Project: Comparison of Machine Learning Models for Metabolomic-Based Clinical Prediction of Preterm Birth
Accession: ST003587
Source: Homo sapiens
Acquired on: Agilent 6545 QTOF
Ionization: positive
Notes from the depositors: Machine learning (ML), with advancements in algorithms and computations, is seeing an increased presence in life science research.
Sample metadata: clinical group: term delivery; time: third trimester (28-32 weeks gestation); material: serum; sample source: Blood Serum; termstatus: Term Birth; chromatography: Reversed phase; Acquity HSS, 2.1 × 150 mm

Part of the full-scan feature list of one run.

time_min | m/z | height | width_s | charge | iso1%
1.25 | 172.096 | 7.6e2 | 4 | - | -
1.25 | 299.157 | 7.2e2 | 5 | - | -
1.25 | 218.104 | 6.8e2 | 7 | - | -
1.25 | 221.095 | 5.9e2 | 3 | - | -
1.25 | 162.076 | 5.8e2 | 3 | - | -
1.25 | 282.119 | 5.5e2 | 7 | - | -
1.25 | 397.299 | 5.3e2 | 2 | - | -
1.26 | 174.114 | 3.6e3 | 4 | - | -
1.26 | 113.107 | 3.3e3 | 3 | - | -
1.26 | 102.091 | 3.1e3 | 4 | - | -
1.26 | 159.028 | 3.0e3 | 9 | - | -
1.26 | 344.132 | 2.7e3 | 3 | 1 | 17
1.26 | 190.052 | 2.7e3 | 3 | - | -
1.26 | 208.154 | 2.6e3 | 4 | 1 | 11
1.26 | 160.099 | 2.4e3 | 3 | - | -
1.26 | 216.122 | 2.3e3 | 3 | - | -
1.26 | 180.101 | 2.2e3 | 4 | - | -
1.26 | 236.998 | 2.1e3 | 4 | - | -
1.26 | 198.112 | 1.9e3 | 5 | - | -
1.26 | 293.242 | 1.8e3 | 4 | 1 | 23
1.26 | 184.098 | 1.8e3 | 5 | - | -
1.26 | 395.302 | 1.7e3 | 2 | - | -
1.26 | 152.031 | 1.6e3 | 3 | - | -
1.26 | 218.174 | 1.6e3 | 4 | - | -
1.26 | 297.180 | 1.5e3 | 4 | 1 | 27
1.26 | 243.083 | 1.4e3 | 8 | - | -
1.26 | 113.034 | 1.4e3 | 4 | - | -
1.26 | 310.148 | 1.3e3 | 3 | - | -
1.26 | 176.091 | 1.3e3 | 3 | - | -
1.26 | 318.119 | 1.2e3 | 2 | - | -
1.26 | 287.650 | 1.2e3 | 3 | - | -
1.26 | 167.090 | 1.2e3 | 5 | - | -
1.26 | 228.122 | 1.1e3 | 3 | - | -
1.26 | 143.032 | 1.1e3 | 8 | - | -
1.26 | 214.143 | 1.0e3 | 5 | - | -
1.26 | 323.195 | 9.7e2 | 3 | - | -
1.26 | 123.116 | 9.5e2 | 5 | - | -
1.26 | 174.992 | 9.3e2 | 5 | - | -
1.26 | 102.054 | 9.1e2 | 4 | - | -
1.26 | 293.170 | 8.6e2 | 2 | - | -
